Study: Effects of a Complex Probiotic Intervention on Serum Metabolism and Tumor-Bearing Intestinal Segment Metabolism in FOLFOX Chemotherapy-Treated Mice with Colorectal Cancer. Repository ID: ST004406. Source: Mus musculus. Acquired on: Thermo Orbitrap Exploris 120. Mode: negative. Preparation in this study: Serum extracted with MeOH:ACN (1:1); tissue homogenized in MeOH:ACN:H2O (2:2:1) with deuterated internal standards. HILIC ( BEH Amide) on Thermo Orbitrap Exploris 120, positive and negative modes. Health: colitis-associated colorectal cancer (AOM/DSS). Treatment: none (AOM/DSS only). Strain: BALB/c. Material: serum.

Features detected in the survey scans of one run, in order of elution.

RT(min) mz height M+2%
2.45 172.957 3.3e4 -
2.45 240.046 3.0e4 -
2.45 224.803 2.7e4 -
2.45 412.182 2.6e4 -
2.45 101.060 2.3e4 -
2.45 283.242 2.1e4 -
2.45 226.801 2.0e4 -
2.45 299.073 1.9e4 -
2.45 262.092 1.9e4 -
2.45 212.834 1.8e4 -
2.45 138.860 1.7e4 -
2.45 228.062 1.7e4 -
2.46 253.092 2.9e5 -
2.46 599.319 2.8e5 -
2.46 255.159 1.3e5 -
2.46 537.232 9.9e4 -
2.46 336.071 6.3e4 -
2.46 202.108 4.7e4 -
2.46 211.170 4.1e4 -
2.46 117.055 3.9e4 -
2.46 147.962 3.1e4 -
2.46 251.095 3.1e4 -
2.46 188.092 2.6e4 -
2.46 244.896 2.4e4 -
2.46 270.108 2.2e4 -
2.46 146.973 2.0e4 -
2.46 157.025 1.8e4 -
2.47 223.170 5.7e4 -
2.47 491.336 2.1e4 -
2.48 595.287 1.2e6 -
2.48 429.081 8.8e4 -
2.48 261.007 6.7e4 -
2.51 645.301 1.8e5 -
2.51 382.168 5.5e4 -
2.51 237.097 3.2e4 -
2.51 213.882 2.4e4 -
2.51 418.324 2.3e4 -
2.52 643.287 9.9e5 -
2.52 341.083 8.5e5 4
2.52 701.290 5.4e5 -
2.52 717.263 2.8e5 -
2.52 720.238 2.3e5 -
2.52 314.064 1.8e5 29
2.52 267.993 1.6e5 -
2.52 145.014 1.6e5 -
2.52 677.246 1.4e5 -
2.52 212.023 1.3e5 -
2.52 204.030 1.2e5 -
2.52 777.276 1.2e5 -
2.52 214.108 9.7e4 -
2.52 197.092 9.2e4 -
2.52 299.185 7.2e4 -
2.52 170.833 6.3e4 -
2.52 169.833 6.1e4 -
2.52 229.065 6.0e4 -
2.52 97.004 5.8e4 -
2.52 360.184 5.1e4 -
2.52 165.837 4.8e4 -
2.52 359.150 4.2e4 -
2.52 148.040 3.8e4 -
2.52 283.967 3.4e4 -
2.52 195.905 3.3e4 -
2.52 82.954 3.1e4 -
2.52 245.043 2.9e4 -
2.52 105.989 2.9e4 -
2.52 135.971 2.9e4 -
2.52 374.076 2.8e4 -
2.52 167.931 2.5e4 -
2.52 99.021 2.4e4 -
2.52 544.267 2.4e4 -
2.52 236.952 2.3e4 -
2.52 260.088 2.3e4 -
2.52 185.154 2.1e4 -
2.52 275.201 1.9e4 -
2.52 163.061 1.8e4 -
2.52 127.026 1.8e4 -
2.54 103.035 1.6e6 -
2.54 98.024 1.2e6 -
2.54 109.040 4.4e5 -
2.54 358.168 4.2e5 -
2.54 704.264 3.7e5 -
2.54 165.005 2.0e5 -
2.54 139.026 1.8e5 -
2.54 75.008 1.7e5 -
2.54 140.010 1.4e5 -
2.54 327.217 1.2e5 -
2.54 194.905 1.2e5 -
2.54 96.020 1.1e5 -
2.54 297.170 9.2e4 -
2.54 184.012 8.8e4 -
2.54 160.040 7.6e4 -
2.54 253.144 7.6e4 -
2.54 95.025 7.6e4 -
2.54 200.042 6.0e4 -
2.54 300.951 5.7e4 -
2.54 389.020 5.6e4 -
2.54 356.170 4.8e4 -
2.54 157.036 4.6e4 -
2.54 126.905 3.9e4 -
2.54 158.020 3.6e4 -
2.54 300.066 3.5e4 -
2.54 404.994 3.2e4 -
2.54 489.971 3.2e4 -
2.54 220.031 3.2e4 -
2.54 264.021 2.6e4 -
2.54 143.071 2.5e4 -
2.54 235.120 2.2e4 -
2.54 208.934 2.1e4 -
2.54 156.005 2.1e4 -
2.54 161.913 2.0e4 -
2.54 125.035 2.0e4 -
2.54 310.282 1.9e4 -
2.54 327.253 1.8e4 -
2.54 166.983 1.8e4 -
2.54 203.029 1.6e4 -
2.55 597.302 8.5e5 -
2.55 173.026 1.5e5 -
2.55 617.272 9.3e4 -
2.55 235.953 3.1e4 -
2.55 329.232 2.8e4 -
2.55 306.251 2.7e4 -
2.55 485.067 2.5e4 -
2.55 368.944 2.3e4 -
2.55 323.150 2.3e4 -
2.56 215.082 8.4e4 -
2.56 282.083 4.6e4 -
2.56 172.029 4.4e4 -
2.56 159.010 3.9e4 -
2.56 263.037 2.5e4 -
2.56 381.007 1.8e4 -
2.57 571.287 4.7e5 -
2.57 313.113 6.1e4 -
2.57 268.235 2.1e4 -
2.57 281.268 1.9e4 -
2.58 325.088 7.8e5 -
2.58 316.087 3.0e5 -
2.58 243.159 1.7e5 -
2.58 299.081 9.5e4 -
2.58 289.069 8.2e4 -
2.58 146.045 8.0e4 -
2.58 330.031 5.9e4 -
2.58 404.062 4.9e4 -
2.58 309.057 4.2e4 -
2.58 165.068 2.3e4 -
2.58 165.019 2.3e4 -
2.60 249.048 2.4e5 -
2.60 356.153 1.8e5 -
2.60 246.074 1.6e5 -
2.60 322.060 1.5e5 -
2.60 262.048 4.7e4 -
2.60 216.087 3.7e4 -
2.60 286.001 3.4e4 -
2.60 265.022 2.5e4 -
2.61 283.077 1.3e6 14
2.61 160.061 7.3e5 -
2.61 119.035 6.5e5 -
2.61 256.058 2.7e5 30
2.61 340.124 6.2e4 -
2.61 425.122 6.1e4 -
2.61 398.122 5.6e4 -
2.61 327.191 4.4e4 -
2.61 156.066 3.8e4 -
2.61 412.182 3.1e4 -
2.61 295.263 2.3e4 -
2.61 352.212 2.1e4 -
2.61 236.004 2.0e4 -
2.62 222.134 1.6e6 -
2.62 103.040 5.6e5 -
2.62 228.083 4.6e5 -
2.62 102.038 2.1e5 -
2.62 159.041 1.9e5 -
2.62 366.202 1.7e5 -
2.62 369.177 1.6e5 -
2.62 212.090 1.4e5 -
2.62 288.059 1.4e5 -
2.62 191.019 1.2e5 -
2.62 385.161 9.9e4 -
2.62 330.166 8.7e4 -
2.62 174.076 8.3e4 -
2.62 158.082 7.8e4 -
2.62 304.033 6.9e4 -
2.62 225.064 6.8e4 -
2.62 272.098 6.7e4 -
2.62 293.207 6.4e4 -
2.62 241.038 5.4e4 -
2.62 301.058 5.1e4 -
2.62 361.071 4.6e4 -
2.62 408.131 3.8e4 -
2.62 323.040 3.6e4 -
2.62 261.040 3.3e4 -
2.62 102.031 3.0e4 -
2.62 215.064 2.8e4 -
2.62 132.099 2.8e4 -
2.62 221.800 2.7e4 -
2.62 149.944 2.6e4 -
2.62 262.092 2.6e4 -
2.62 185.118 2.2e4 -
2.62 105.019 2.2e4 -
2.62 236.051 1.8e4 -
2.63 152.995 8.8e5 -
